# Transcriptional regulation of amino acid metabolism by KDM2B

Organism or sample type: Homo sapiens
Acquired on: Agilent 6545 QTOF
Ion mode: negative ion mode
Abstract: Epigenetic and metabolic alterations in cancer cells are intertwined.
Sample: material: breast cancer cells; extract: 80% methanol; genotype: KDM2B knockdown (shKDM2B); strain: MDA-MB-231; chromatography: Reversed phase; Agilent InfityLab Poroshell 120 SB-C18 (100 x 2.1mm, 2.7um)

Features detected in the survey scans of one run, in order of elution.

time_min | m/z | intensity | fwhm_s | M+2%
7.80 | 973.542 | 1.1e5 | 4 | -
7.80 | 401.079 | 1.1e5 | 5 | -
7.80 | 874.883 | 9.5e4 | 5 | -
7.80 | 417.044 | 8.4e4 | 5 | -
7.80 | 391.051 | 6.8e4 | 5 | 40
7.80 | 945.522 | 5.7e4 | 4 | -
7.80 | 267.010 | 5.2e4 | 134 | -
7.80 | 927.533 | 4.9e4 | 5 | -
7.80 | 598.358 | 4.8e4 | 5 | -
7.80 | 439.116 | 4.6e4 | 4 | -
7.80 | 206.032 | 4.1e4 | 161 | -
7.80 | 422.988 | 4.1e4 | 5 | -
7.80 | 478.015 | 3.8e4 | 4 | -
7.80 | 935.849 | 3.7e4 | 6 | -
7.81 | 172.097 | 8.7e4 | 5 | -
7.81 | 248.042 | 8.7e4 | 7 | -
7.81 | 190.018 | 6.0e4 | 40 | -
7.81 | 188.997 | 5.2e4 | 10 | -
7.82 | 739.351 | 8.4e4 | 3 | -
7.82 | 275.058 | 7.7e4 | 53 | -
7.82 | 815.379 | 5.6e4 | 4 | -
7.83 | 285.001 | 6.8e4 | 150 | -
7.83 | 454.268 | 4.0e4 | 4 | -
7.84 | 441.228 | 2.7e5 | 4 | 30
7.84 | 451.257 | 7.8e4 | 4 | -
7.84 | 473.238 | 5.7e4 | 4 | -
7.86 | 371.230 | 6.1e4 | 5 | -
7.86 | 329.160 | 5.5e4 | 7 | -
7.87 | 275.104 | 2.1e5 | 4 | -
7.87 | 165.054 | 1.2e5 | 5 | -
7.89 | 182.988 | 6.9e4 | 183 | -
7.90 | 197.807 | 1.9e5 | 32 | 47
7.90 | 130.991 | 8.1e4 | 20 | -
7.90 | 962.911 | 7.3e4 | 4 | -
7.92 | 313.133 | 1.9e5 | 4 | 29
7.92 | 345.143 | 6.1e4 | 4 | -
7.92 | 301.129 | 4.0e4 | 130 | -
7.92 | 696.851 | 3.7e4 | 5 | -
7.92 | 229.882 | 5.1e4 | 85 | -
7.94 | 251.938 | 4.2e4 | 296 | -
7.95 | 209.004 | 9.8e4 | 177 | -
7.95 | 229.108 | 9.2e4 | 19 | -
7.97 | 766.410 | 3.7e4 | 4 | -
7.98 | 223.848 | 5.8e4 | 30 | -
7.98 | 143.070 | 4.4e4 | 14 | -
7.99 | 911.487 | 5.4e4 | 4 | 14
7.99 | 983.360 | 4.1e4 | 4 | 25
8.01 | 189.931 | 5.2e4 | 12 | -
8.01 | 271.021 | 3.8e4 | 17 | -
8.02 | 186.113 | 1.8e5 | 6 | -
8.02 | 195.810 | 1.4e5 | 32 | -
8.02 | 295.076 | 1.1e5 | 5 | -
8.02 | 170.027 | 4.1e4 | 4 | -
8.03 | 428.142 | 8.2e4 | 4 | 33
8.04 | 333.119 | 6.5e4 | 5 | -
8.06 | 207.029 | 4.8e4 | 27 | -
8.06 | 380.165 | 4.2e4 | 4 | -
8.07 | 686.283 | 2.6e5 | 4 | 10
8.07 | 846.374 | 2.2e5 | 4 | -
8.07 | 164.835 | 1.3e5 | 32 | -
8.07 | 366.149 | 1.2e5 | 4 | -
8.10 | 691.711 | 5.7e4 | 4 | -
8.10 | 142.989 | 3.7e4 | 4 | -
8.10 | 878.449 | 4.5e4 | 3 | -
8.12 | 577.301 | 3.9e4 | 4 | -
8.15 | 206.082 | 5.7e4 | 3 | -
8.16 | 179.034 | 4.9e4 | 38 | -
8.16 | 597.332 | 4.7e4 | 5 | -
8.18 | 247.118 | 1.4e5 | 10 | -
8.19 | 473.226 | 1.3e5 | 5 | 5
8.19 | 479.197 | 1.2e5 | 5 | -
8.19 | 340.225 | 7.9e4 | 4 | -
8.19 | 805.834 | 5.0e4 | 4 | -
8.20 | 210.999 | 8.1e4 | 135 | -
8.20 | 130.991 | 7.9e4 | 12 | -
8.21 | 527.215 | 2.1e5 | 4 | 5
8.21 | 223.019 | 1.1e5 | 86 | -
8.21 | 188.997 | 5.2e4 | 33 | -
8.22 | 449.240 | 2.4e5 | 4 | 4
8.22 | 189.018 | 4.9e4 | 4 | -
8.22 | 236.999 | 4.1e4 | 70 | -
8.26 | 346.181 | 1.1e5 | 4 | -
8.26 | 521.210 | 3.7e4 | 4 | -
8.28 | 199.097 | 1.2e5 | 21 | -
8.30 | 311.140 | 2.2e5 | 4 | -
8.30 | 362.209 | 9.6e4 | 4 | -
8.30 | 174.023 | 9.4e4 | 101 | -
8.30 | 164.034 | 7.0e4 | 5 | -
8.30 | 190.018 | 4.1e4 | 5 | -
8.30 | 165.037 | 4.0e4 | 3 | -
8.31 | 196.025 | 5.3e4 | 5 | -
8.31 | 316.167 | 4.3e4 | 4 | -
8.33 | 323.070 | 1.0e5 | 25 | -
8.33 | 569.281 | 6.3e4 | 4 | -
8.34 | 144.044 | 6.9e4 | 4 | -
8.37 | 223.024 | 2.6e5 | 4 | -
8.37 | 165.018 | 1.2e5 | 3 | -
8.38 | 206.033 | 3.9e4 | 108 | -
8.40 | 871.300 | 3.8e4 | 6 | -
8.42 | 142.989 | 3.7e4 | 3 | -
8.43 | 1007.078 | 6.4e4 | 5 | -
8.44 | 371.059 | 1.5e5 | 6 | -
8.44 | 130.991 | 8.0e4 | 5 | -
8.45 | 257.103 | 1.2e5 | 13 | -
8.45 | 273.135 | 8.5e4 | 26 | -
8.45 | 271.119 | 4.6e4 | 109 | -
8.45 | 236.999 | 4.0e4 | 14 | -
8.48 | 165.037 | 3.8e4 | 4 | -
8.50 | 131.012 | 8.2e4 | 15 | -
8.51 | 458.107 | 1.4e5 | 5 | 11
8.52 | 164.835 | 1.0e5 | 9 | -
8.55 | 393.192 | 7.2e4 | 3 | 31
8.56 | 330.203 | 4.0e4 | 4 | -
8.61 | 469.267 | 3.2e5 | 4 | 4
8.61 | 573.117 | 1.6e5 | 5 | 13
8.61 | 157.086 | 4.4e4 | 4 | -
8.61 | 189.931 | 4.4e4 | 5 | -
8.62 | 223.019 | 1.3e5 | 127 | -
8.62 | 180.988 | 1.1e5 | 27 | -
8.62 | 359.171 | 4.5e4 | 11 | -
8.63 | 527.252 | 4.0e4 | 4 | -
8.63 | 387.203 | 3.9e4 | 10 | -
8.65 | 792.877 | 1.4e5 | 4 | -
8.67 | 244.985 | 1.7e5 | 151 | -
8.67 | 201.022 | 1.1e5 | 6 | -
8.67 | 143.070 | 5.5e4 | 30 | -
8.67 | 358.198 | 3.8e4 | 5 | -
8.68 | 348.193 | 2.9e5 | 5 | -
8.68 | 127.075 | 2.1e5 | 5 | -
8.68 | 347.135 | 1.3e5 | 5 | -
8.68 | 321.018 | 4.6e4 | 22 | -
8.69 | 237.035 | 4.5e4 | 23 | -
8.70 | 164.835 | 1.1e5 | 56 | -
8.70 | 202.038 | 7.1e4 | 147 | -
8.70 | 185.081 | 3.7e4 | 13 | -
8.71 | 342.239 | 9.3e4 | 5 | -
8.72 | 314.209 | 4.0e4 | 4 | -
8.74 | 407.207 | 9.4e4 | 4 | 29
8.74 | 380.084 | 4.0e4 | 4 | -
8.75 | 379.087 | 2.5e5 | 5 | -
8.75 | 333.018 | 6.4e4 | 39 | -
8.75 | 321.057 | 4.8e4 | 6 | -
8.75 | 189.931 | 3.9e4 | 6 | -
8.75 | 205.932 | 4.6e4 | 178 | -
8.76 | 267.051 | 1.6e5 | 4 | -
8.76 | 497.241 | 5.7e4 | 4 | -
8.76 | 197.081 | 4.1e4 | 8 | -
8.77 | 479.162 | 7.1e4 | 5 | -
8.77 | 235.041 | 5.3e4 | 12 | -
8.78 | 257.103 | 1.4e5 | 12 | -
8.78 | 330.203 | 1.0e5 | 4 | -
8.78 | 188.997 | 4.4e4 | 9 | -
8.80 | 347.135 | 2.1e5 | 5 | -
8.80 | 986.965 | 8.6e4 | 5 | -
8.80 | 173.045 | 8.5e4 | 6 | -
8.80 | 281.005 | 3.8e4 | 5 | -
8.82 | 224.918 | 1.5e5 | 43 | -
8.82 | 267.010 | 4.8e4 | 64 | -
8.83 | 372.214 | 4.8e4 | 4 | -
8.85 | 130.991 | 9.4e4 | 10 | -
8.86 | 364.188 | 3.1e5 | 4 | 3
8.86 | 270.117 | 5.3e4 | 4 | -
8.87 | 731.289 | 3.9e4 | 5 | -
8.88 | 566.310 | 1.1e5 | 4 | -
8.92 | 724.898 | 8.4e4 | 4 | -
8.93 | 458.107 | 1.9e5 | 5 | 9
8.93 | 281.045 | 3.7e4 | 7 | -
8.93 | 759.181 | 3.7e4 | 5 | -
8.93 | 897.931 | 3.7e4 | 3 | -
8.94 | 447.262 | 4.8e4 | 4 | -
8.96 | 374.213 | 1.8e5 | 5 | 5
8.96 | 235.022 | 5.3e4 | 18 | -
8.96 | 222.077 | 3.9e4 | 8 | -
8.97 | 229.108 | 1.2e5 | 8 | -
8.97 | 170.832 | 5.4e4 | 187 | -
8.99 | 256.155 | 5.6e4 | 5 | -
9.01 | 274.112 | 1.7e5 | 4 | -
9.01 | 234.025 | 6.4e4 | 15 | -
9.01 | 287.150 | 4.0e4 | 3 | -
9.02 | 642.785 | 3.0e5 | 4 | -
9.03 | 137.023 | 2.2e5 | 6 | -
9.03 | 479.197 | 1.7e5 | 4 | -
9.03 | 336.994 | 4.2e4 | 36 | -
9.04 | 192.989 | 1.1e5 | 120 | -
9.04 | 173.045 | 8.9e4 | 17 | -
9.04 | 372.156 | 5.5e4 | 12 | -
9.04 | 191.034 | 5.1e4 | 5 | -
9.04 | 188.997 | 4.4e4 | 8 | -
9.04 | 287.114 | 4.4e4 | 7 | -
9.05 | 142.990 | 4.4e4 | 25 | -
9.08 | 534.293 | 4.4e4 | 4 | -
9.08 | 660.304 | 4.4e4 | 5 | -
9.09 | 315.145 | 7.8e4 | 16 | -
9.09 | 289.012 | 6.7e4 | 68 | -
9.09 | 281.005 | 3.7e4 | 11 | -
9.10 | 697.344 | 5.7e4 | 4 | -
9.11 | 712.312 | 1.3e5 | 4 | -
9.11 | 526.721 | 3.9e4 | 4 | -
9.13 | 573.117 | 2.9e5 | 5 | 12
9.14 | 616.242 | 1.6e5 | 7 | -
